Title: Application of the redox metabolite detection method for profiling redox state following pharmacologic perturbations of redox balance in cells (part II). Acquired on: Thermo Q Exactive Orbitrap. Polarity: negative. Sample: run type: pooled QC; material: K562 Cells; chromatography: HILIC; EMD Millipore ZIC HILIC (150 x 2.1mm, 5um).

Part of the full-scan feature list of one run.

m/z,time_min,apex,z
181.072,6.34,2.5e5,-
364.038,6.34,2.3e5,-
270.102,6.34,1.5e5,-
301.042,6.34,1.1e5,-
342.045,6.34,9.0e4,-
273.076,6.34,6.9e4,-
581.110,6.34,6.6e4,-
242.176,6.34,5.7e4,-
409.110,6.36,1.5e5,1
319.079,6.38,9.3e5,1
227.961,6.38,4.4e5,-
430.086,6.38,4.3e5,1
584.978,6.38,2.0e5,1
295.034,6.38,2.0e5,-
297.154,6.38,1.8e5,-
408.091,6.38,1.7e5,-
322.115,6.38,1.4e5,-
312.173,6.38,1.4e5,-
295.025,6.38,1.3e5,-
425.003,6.38,1.3e5,-
427.941,6.38,1.2e5,-
575.094,6.38,1.1e5,-
503.196,6.38,1.0e5,-
268.044,6.38,1.0e5,-
349.126,6.38,9.8e4,-
352.214,6.38,8.9e4,-
576.985,6.38,8.8e4,-
689.026,6.38,8.6e4,-
289.029,6.38,7.9e4,-
426.968,6.38,7.7e4,-
321.047,6.38,7.3e4,-
419.989,6.38,5.7e4,-
537.998,6.40,2.4e5,1
326.188,6.40,1.3e5,-
531.980,6.40,7.5e4,-
120.999,6.41,1.1e6,-
555.004,6.41,8.2e5,1
774.959,6.41,6.5e5,-
378.988,6.41,5.7e5,1
782.950,6.41,5.6e5,1
229.959,6.41,4.8e5,-
291.009,6.41,4.5e5,-
121.051,6.41,4.4e5,-
138.020,6.41,4.3e5,-
368.982,6.41,4.0e5,-
229.977,6.41,3.6e5,-
187.073,6.41,3.5e5,-
424.068,6.41,3.5e5,-
339.201,6.41,3.4e5,-
408.106,6.41,3.2e5,-
339.124,6.41,3.1e5,-
342.984,6.41,3.1e5,-
442.969,6.41,2.9e5,-
91.249,6.41,2.6e5,-
576.080,6.41,2.5e5,1
152.003,6.41,2.4e5,-
163.025,6.41,2.4e5,-
462.968,6.41,2.3e5,-
379.015,6.41,2.2e5,-
464.917,6.41,2.1e5,1
233.155,6.41,2.0e5,-
804.932,6.41,1.7e5,-
325.041,6.41,1.7e5,-
176.057,6.41,1.6e5,-
244.008,6.41,1.5e5,-
124.988,6.41,1.5e5,-
323.062,6.41,1.4e5,-
82.030,6.41,1.3e5,-
183.993,6.41,1.3e5,-
212.018,6.41,1.1e5,-
673.073,6.41,1.1e5,-
402.947,6.41,9.7e4,-
452.097,6.43,4.8e5,1
595.976,6.43,3.9e5,-
391.034,6.43,3.7e5,-
292.011,6.43,3.6e5,-
381.032,6.43,2.6e5,-
351.960,6.43,1.6e5,-
417.007,6.43,7.5e4,-
152.989,6.45,1.1e6,-
365.011,6.45,7.8e5,-
239.060,6.45,6.8e5,-
389.013,6.45,6.7e5,1
111.020,6.45,5.8e5,-
365.036,6.45,3.9e5,-
365.022,6.45,3.8e5,-
557.020,6.45,3.7e5,1
521.008,6.45,3.5e5,-
123.015,6.45,3.3e5,-
323.037,6.45,3.0e5,-
181.992,6.45,3.0e5,-
347.037,6.45,2.5e5,-
248.021,6.45,2.3e5,-
253.050,6.45,2.1e5,-
565.005,6.45,2.1e5,-
240.013,6.45,1.7e5,-
586.994,6.45,1.5e5,-
283.069,6.45,1.3e5,-
255.990,6.45,1.2e5,-
294.994,6.45,1.2e5,-
260.981,6.45,1.1e5,-
406.993,6.45,1.1e5,-
328.049,6.45,1.0e5,-
281.065,6.45,7.4e4,-
303.975,6.45,6.5e4,-
579.001,6.47,1.5e5,-
144.030,6.48,7.4e5,-
336.058,6.48,3.3e5,1
126.020,6.48,2.8e5,-
449.969,6.48,2.5e5,-
471.951,6.48,2.5e5,-
253.032,6.48,2.1e5,-
390.037,6.48,1.3e5,-
241.218,6.48,1.1e5,-
297.991,6.48,8.0e4,-
274.016,6.48,7.9e4,-
291.036,6.48,6.7e4,-
600.984,6.48,6.3e4,-
298.157,6.48,5.7e4,-
146.966,6.52,7.0e5,-
136.041,6.52,3.7e5,-
203.020,6.52,3.0e5,-
74.025,6.52,2.8e5,-
171.103,6.52,2.2e5,-
273.077,6.52,1.3e5,-
350.976,6.52,1.2e5,-
202.120,6.52,8.8e4,-
234.995,6.52,7.4e4,-
205.108,6.52,6.4e4,-
275.980,6.52,6.3e4,-
556.930,6.52,6.0e4,-
501.925,6.54,7.6e4,-
91.022,6.56,7.5e5,-
116.035,6.56,5.4e5,-
231.024,6.56,2.6e5,-
98.025,6.56,1.6e5,-
183.987,6.56,1.4e5,-
104.035,6.56,1.2e5,-
168.028,6.56,1.2e5,-
203.104,6.56,9.6e4,-
368.030,6.56,9.0e4,-
199.098,6.56,8.4e4,-
335.063,6.56,7.8e4,-
272.026,6.56,7.1e4,-
338.074,6.59,7.7e5,1
112.988,6.59,2.6e5,-
137.036,6.59,2.6e5,-
163.062,6.59,1.8e5,-
297.071,6.59,1.8e5,1
176.003,6.59,1.5e5,-
396.971,6.59,1.4e5,-
342.045,6.59,1.1e5,-
351.012,6.59,8.4e4,-
256.094,6.59,8.2e4,-
158.127,6.59,7.7e4,-
273.026,6.59,7.2e4,-
360.056,6.59,6.3e4,-
203.068,6.63,9.4e5,1
226.084,6.63,2.4e5,1
172.025,6.63,1.3e5,-
280.044,6.63,1.2e5,-
344.041,6.63,1.1e5,-
301.042,6.63,7.0e4,-
193.036,6.63,6.4e4,-
317.019,6.65,7.5e4,-
166.055,6.67,1.1e6,-
124.992,6.67,1.0e6,-
190.010,6.67,1.6e5,-
319.079,6.67,1.4e5,1
116.929,6.67,1.4e5,-
324.034,6.67,1.3e5,-
359.002,6.67,1.2e5,-
268.044,6.67,1.0e5,-
381.970,6.67,8.3e4,-
150.042,6.67,7.4e4,-
394.939,6.67,6.4e4,-
135.945,6.67,5.7e4,-
318.933,6.70,7.8e5,1
146.082,6.70,3.6e5,-
112.988,6.70,3.4e5,-
155.046,6.70,1.9e5,-
189.088,6.70,1.5e5,-
185.022,6.70,1.0e5,-
158.003,6.70,9.9e4,-
820.576,6.70,9.4e4,-
155.001,6.70,9.2e4,-
250.033,6.70,8.3e4,-
153.031,6.70,8.3e4,-
300.922,6.70,7.5e4,-
130.051,6.70,6.8e4,-
265.044,6.70,6.7e4,-
110.025,6.70,6.4e4,-
213.186,6.70,6.3e4,-
259.130,6.72,4.4e5,-
387.822,6.72,2.4e5,-
316.740,6.72,1.6e5,-
389.820,6.72,1.2e5,-
129.092,6.74,1.6e5,-
128.041,6.74,1.2e5,-
253.218,6.74,8.6e4,-
